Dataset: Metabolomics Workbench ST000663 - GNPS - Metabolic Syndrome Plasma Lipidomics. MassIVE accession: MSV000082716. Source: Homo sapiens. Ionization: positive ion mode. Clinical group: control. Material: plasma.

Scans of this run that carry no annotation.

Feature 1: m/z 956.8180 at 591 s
88.1132 / 10%; 184.0727 / 7%; 647.4879 / 5%; 798.6501 / 13%; 798.6753 / 6%; 873.7167 / 8%; 874.6880 / 100%; 876.6205 / 6%; 898.6891 / 6%; 939.7343 / 4%; 939.7597 / 18%

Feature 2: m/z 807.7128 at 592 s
59.0635 / 8%; 184.0728 / 11%; 185.0771 / 2%; 189.1631 / 1%; 493.3908 / 1%; 493.4261 / 9%; 495.4380 / 8%; 495.4641 / 1%; 507.4279 / 2%; 510.4501 / 1%; 519.4382 / 8%; 519.4662 / 2%; 521.4595 / 20%; 533.4509 / 2%; 547.4696 / 18%; 548.4702 / 2%; 549.4406 / 1%; 549.4682 / 2%; 549.4952 / 5%; 560.4820 / 1%; 575.5005 / 13%; 575.5172 / 4%; 578.5002 / 5%; 603.5455 / 1%; 605.5217 / 2%; 606.5223 / 2%; 606.5531 / 2%; 624.5582 / 2%; 748.4924 / 1%; 772.6389 / 1%; 790.6848 / 3%; 807.7073 / 100%

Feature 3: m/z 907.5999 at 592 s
88.1139 / 46%; 102.1259 / 16%; 430.1053 / 13%; 574.5100 / 30%; 825.6840 / 27%; 847.6382 / 100%; 907.5933 / 46%

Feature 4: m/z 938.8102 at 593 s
88.1137 / 15%; 549.4847 / 1%; 575.5031 / 1%; 577.5233 / 2%; 601.5121 / 5%; 603.5378 / 1%; 625.5128 / 2%; 627.5360 / 14%; 629.5496 / 2%; 641.5159 / 1%; 903.7421 / 1%; 921.7552 / 5%; 935.7889 / 1%; 938.8061 / 100%

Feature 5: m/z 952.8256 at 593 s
102.1286 / 29%; 571.4695 / 1%; 575.4982 / 3%; 627.5297 / 3%; 773.3825 / 1%; 845.5383 / 8%; 863.5201 / 1%; 863.5408 / 3%; 892.5737 / 2%; 899.6078 / 5%; 899.7570 / 1%; 935.6935 / 6%; 935.7244 / 10%; 949.7292 / 2%; 952.8248 / 100%

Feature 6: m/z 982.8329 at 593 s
88.1126 / 7%; 292.2272 / 3%; 347.2597 / 2%; 602.5179 / 3%; 623.5001 / 6%; 656.5026 / 7%; 657.4797 / 6%; 824.6739 / 16%; 897.6901 / 4%; 899.7264 / 7%; 900.7018 / 37%; 900.7559 / 4%; 923.6554 / 5%; 924.6851 / 5%; 924.7144 / 3%; 950.7745 / 9%; 965.6920 / 8%; 965.7300 / 51%; 982.8338 / 100%

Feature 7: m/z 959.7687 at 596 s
59.0638 / 6%; 874.6851 / 8%; 899.6577 / 92%; 915.6010 / 4%; 923.6968 / 4%; 959.7745 / 100%

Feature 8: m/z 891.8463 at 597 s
88.1138 / 94%; 89.1168 / 28%; 102.1283 / 10%; 239.2404 / 7%; 521.4535 / 8%; 522.4482 / 8%; 574.4763 / 21%; 575.4911 / 14%; 576.4937 / 21%; 576.5223 / 8%; 577.5118 / 95%; 578.5120 / 100%; 579.5178 / 58%; 579.5399 / 29%; 580.5068 / 8%; 580.5329 / 14%; 591.5018 / 8%; 592.4959 / 14%; 601.5109 / 34%; 603.5095 / 8%; 603.5323 / 28%; 603.5504 / 6%; 604.5173 / 14%; 604.5446 / 27%; 605.5422 / 6%; 611.7573 / 6%; 618.5173 / 9%; 619.5094 / 9%; 804.6830 / 10%; 823.6714 / 26%; 849.6826 / 15%; 849.7004 / 17%; 874.6865 / 10%; 874.7375 / 50%; 874.7971 / 7%; 888.8305 / 17%

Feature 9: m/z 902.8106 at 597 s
102.1287 / 38%; 885.6892 / 4%; 902.8085 / 100%

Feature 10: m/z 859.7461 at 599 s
59.0628 / 5%; 211.2073 / 1%; 263.2347 / 1%; 285.2421 / 1%; 337.2884 / 1%; 371.2056 / 1%; 519.4421 / 1%; 545.4526 / 6%; 547.4698 / 16%; 549.4875 / 9%; 559.4717 / 1%; 562.4823 / 1%; 563.4999 / 1%; 564.4976 / 2%; 571.4633 / 4%; 571.4797 / 3%; 573.4862 / 15%; 574.4855 / 2%; 575.5005 / 3%; 576.5178 / 2%; 579.4969 / 1%; 589.5233 / 1%; 599.5006 / 16%; 600.4971 / 2%; 601.5123 / 5%; 602.5084 / 2%; 604.5250 / 1%; 758.5664 / 7%; 809.7003 / 1%; 825.6912 / 1%; 827.7010 / 3%; 827.7339 / 1%; 842.7131 / 3%; 857.0040 / 1%; 859.7415 / 100%

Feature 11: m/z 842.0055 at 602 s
88.1137 / 26%; 89.1151 / 6%; 184.0744 / 26%; 492.5099 / 9%; 541.4406 / 14%; 544.5319 / 67%; 545.4694 / 19%; 546.4719 / 10%; 552.5145 / 5%; 553.5002 / 14%; 568.4821 / 5%; 571.4818 / 15%; 576.5154 / 17%; 578.4980 / 43%; 578.5251 / 20%; 602.5157 / 5%; 764.5039 / 11%; 783.5707 / 29%; 806.6279 / 52%; 824.6891 / 29%; 824.7393 / 100%; 824.7885 / 29%

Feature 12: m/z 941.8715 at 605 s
88.1139 / 100%; 89.1168 / 10%; 629.5467 / 5%; 630.5509 / 9%; 924.7628 / 4%

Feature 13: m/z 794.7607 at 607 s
495.4391 / 75%; 521.4543 / 100%; 523.4703 / 55%; 549.4857 / 94%; 551.5011 / 7%; 577.5170 / 53%

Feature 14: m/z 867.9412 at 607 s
88.1145 / 100%; 89.1165 / 48%; 184.0821 / 6%; 263.2335 / 12%; 339.2857 / 13%; 535.4636 / 25%; 535.4897 / 57%; 549.5145 / 22%; 550.4810 / 42%; 550.5049 / 17%; 559.4788 / 25%; 561.4808 / 6%; 561.5093 / 28%; 566.5151 / 17%; 573.4747 / 51%; 573.5102 / 17%; 577.5120 / 45%; 578.5284 / 23%; 579.5119 / 31%; 579.5350 / 48%; 580.5227 / 46%; 601.5148 / 17%; 607.5527 / 6%; 766.5574 / 26%; 780.5422 / 20%; 850.7251 / 41%

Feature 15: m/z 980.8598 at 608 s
102.1288 / 36%; 291.2290 / 2%; 655.4918 / 3%; 963.7227 / 23%; 980.8550 / 100%

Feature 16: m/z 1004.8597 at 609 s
88.1127 / 1%; 102.1294 / 21%; 575.4937 / 1%; 599.5037 / 2%; 600.5173 / 1%; 794.6989 / 1%; 820.7405 / 1%; 826.6955 / 2%; 846.7502 / 1%; 944.6544 / 1%; 944.7017 / 2%; 987.7023 / 1%; 1004.8536 / 100%

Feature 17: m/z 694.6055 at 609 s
219.1374 / 4%; 457.3620 / 5%; 579.5328 / 100%; 677.5968 / 11%; 694.6140 / 25%

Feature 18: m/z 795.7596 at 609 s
495.4374 / 36%; 496.4407 / 56%; 521.4534 / 55%; 522.4572 / 100%; 523.4687 / 24%; 524.4733 / 53%; 549.4855 / 35%; 550.4883 / 83%; 551.4987 / 5%; 552.5031 / 14%; 577.5159 / 16%; 578.5191 / 49%

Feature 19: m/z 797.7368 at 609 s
184.0701 / 3%; 240.2438 / 1%; 468.4099 / 1%; 495.4392 / 3%; 495.4615 / 2%; 496.4269 / 2%; 496.4475 / 5%; 497.4442 / 9%; 498.4482 / 4%; 498.4606 / 2%; 502.4554 / 3%; 521.4570 / 3%; 522.4590 / 7%; 523.4600 / 16%; 524.3950 / 1%; 524.4620 / 18%; 525.4834 / 9%; 526.4589 / 1%; 526.4789 / 1%; 549.4785 / 2%; 550.4880 / 10%; 551.4656 / 1%; 551.4904 / 13%; 551.5444 / 1%; 552.4990 / 15%; 553.5067 / 2%; 554.4955 / 2%; 577.5020 / 1%; 578.4955 / 1%; 578.5255 / 5%; 579.5239 / 6%; 579.5490 / 1%; 580.5266 / 4%; 580.5551 / 1%; 780.6864 / 2%; 797.7292 / 100%

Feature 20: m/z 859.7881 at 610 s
337.2712 / 4%; 559.4686 / 17%; 560.4741 / 35%; 561.4843 / 58%; 562.4883 / 100%; 563.4991 / 14%; 564.5029 / 27%; 573.4862 / 11%; 574.4901 / 18%; 575.4990 / 4%; 576.5020 / 7%; 585.4833 / 6%; 586.4902 / 13%; 587.4991 / 8%; 588.5049 / 14%; 599.4995 / 33%; 600.5035 / 68%; 601.5172 / 23%; 602.5207 / 48%; 758.5680 / 5%; 824.7135 / 8%; 842.7271 / 54%

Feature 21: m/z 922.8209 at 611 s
287.2358 / 6%; 313.2540 / 8%; 337.2724 / 10%; 339.2885 / 7%; 573.4848 / 15%; 575.5003 / 44%; 576.5038 / 6%; 577.5070 / 7%; 597.4872 / 6%; 599.5003 / 44%; 601.5159 / 96%; 623.5011 / 50%; 625.5157 / 100%; 627.5295 / 21%; 649.5142 / 39%; 651.5314 / 20%; 887.7397 / 10%; 905.7540 / 92%; 919.8098 / 6%

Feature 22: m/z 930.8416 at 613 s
102.1288 / 62%; 930.8409 / 100%

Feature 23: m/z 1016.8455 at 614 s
88.1133 / 20%; 601.5110 / 31%; 627.5134 / 9%; 852.6981 / 10%; 877.7068 / 13%; 878.7359 / 21%; 956.7123 / 100%; 956.7636 / 22%; 999.6573 / 14%; 999.6993 / 7%; 999.7194 / 21%; 999.7558 / 14%; 999.8247 / 6%

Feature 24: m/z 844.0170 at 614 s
184.0713 / 58%; 184.0849 / 17%; 544.5417 / 10%; 546.5659 / 49%; 573.4916 / 20%; 578.5215 / 20%; 756.5248 / 23%; 756.5475 / 46%; 785.5804 / 35%; 826.7204 / 100%; 826.7731 / 48%; 826.8056 / 24%

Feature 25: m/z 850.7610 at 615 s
547.3344 / 1%; 547.4651 / 1%; 548.4833 / 2%; 549.4761 / 7%; 550.4852 / 11%; 551.4919 / 14%; 552.4937 / 13%; 553.4874 / 2%; 553.5071 / 4%; 554.5095 / 2%; 555.5010 / 1%; 574.4848 / 1%; 575.4930 / 9%; 576.4982 / 20%; 577.5062 / 15%; 578.5106 / 11%; 579.5007 / 4%; 579.5225 / 5%; 580.5165 / 2%; 581.5497 / 1%; 602.5242 / 1%; 603.5214 / 3%; 604.5212 / 2%; 605.5280 / 3%; 730.4348 / 1%; 815.6516 / 4%; 815.6746 / 2%; 817.6244 / 2%; 833.6668 / 3%; 833.7300 / 5%; 850.7652 / 100%

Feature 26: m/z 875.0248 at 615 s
263.2364 / 5%; 264.2404 / 4%; 573.4848 / 12%; 574.4884 / 37%; 575.4959 / 70%; 576.5024 / 97%; 577.5056 / 100%; 578.5187 / 15%; 579.5216 / 16%; 599.5005 / 24%; 600.5036 / 74%; 601.5067 / 86%; 602.5192 / 30%; 603.5221 / 36%; 839.7335 / 10%; 857.7442 / 78%; 871.9564 / 6%

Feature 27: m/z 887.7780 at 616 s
59.0632 / 3%; 263.2376 / 1%; 264.2387 / 1%; 338.2777 / 1%; 339.2849 / 1%; 563.5024 / 1%; 564.5010 / 1%; 565.5118 / 2%; 566.5167 / 1%; 573.4860 / 1%; 574.4781 / 4%; 575.4977 / 7%; 576.5043 / 9%; 577.5084 / 10%; 578.5160 / 2%; 579.5117 / 2%; 587.4951 / 1%; 589.5162 / 2%; 590.5183 / 4%; 599.4957 / 4%; 600.5046 / 10%; 601.5084 / 10%; 602.5123 / 5%; 603.5194 / 5%; 607.5233 / 2%; 616.5468 / 1%; 786.5962 / 5%; 857.7168 / 1%; 857.7391 / 1%; 857.7698 / 1%; 869.8237 / 1%; 869.8499 / 3%; 870.6959 / 1%; 870.7469 / 3%; 874.7737 / 1%; 887.7692 / 100%

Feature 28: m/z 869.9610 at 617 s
184.0724 / 24%; 250.2529 / 6%; 264.2728 / 5%; 572.5638 / 11%; 598.5780 / 8%; 599.5193 / 6%; 782.5672 / 100%; 782.6054 / 4%

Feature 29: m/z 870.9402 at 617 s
107.0506 / 10%; 233.1891 / 77%; 261.2264 / 4%; 337.2683 / 6%; 339.2894 / 8%; 523.4717 / 22%; 549.4853 / 19%; 549.5038 / 4%; 551.5022 / 15%; 571.4655 / 49%; 573.4875 / 73%; 574.8596 / 4%; 575.5012 / 68%; 577.5077 / 9%; 577.5394 / 4%; 590.5889 / 4%; 597.4833 / 62%; 599.5035 / 62%; 601.5237 / 31%; 603.5294 / 100%; 605.5333 / 9%; 625.5296 / 9%; 631.5819 / 6%; 782.5666 / 6%; 783.5508 / 7%; 783.5709 / 44%; 812.6230 / 12%; 853.7194 / 72%; 855.7499 / 11%

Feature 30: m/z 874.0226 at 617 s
261.2213 / 6%; 263.2371 / 7%; 313.2738 / 5%; 550.4884 / 4%; 573.4855 / 39%; 574.4886 / 60%; 575.4995 / 75%; 576.5025 / 100%; 577.5161 / 27%; 578.5192 / 44%; 599.5002 / 61%; 600.5035 / 92%; 601.5175 / 24%; 602.5190 / 47%; 604.5369 / 7%; 838.7325 / 13%; 856.7407 / 79%; 870.9622 / 8%
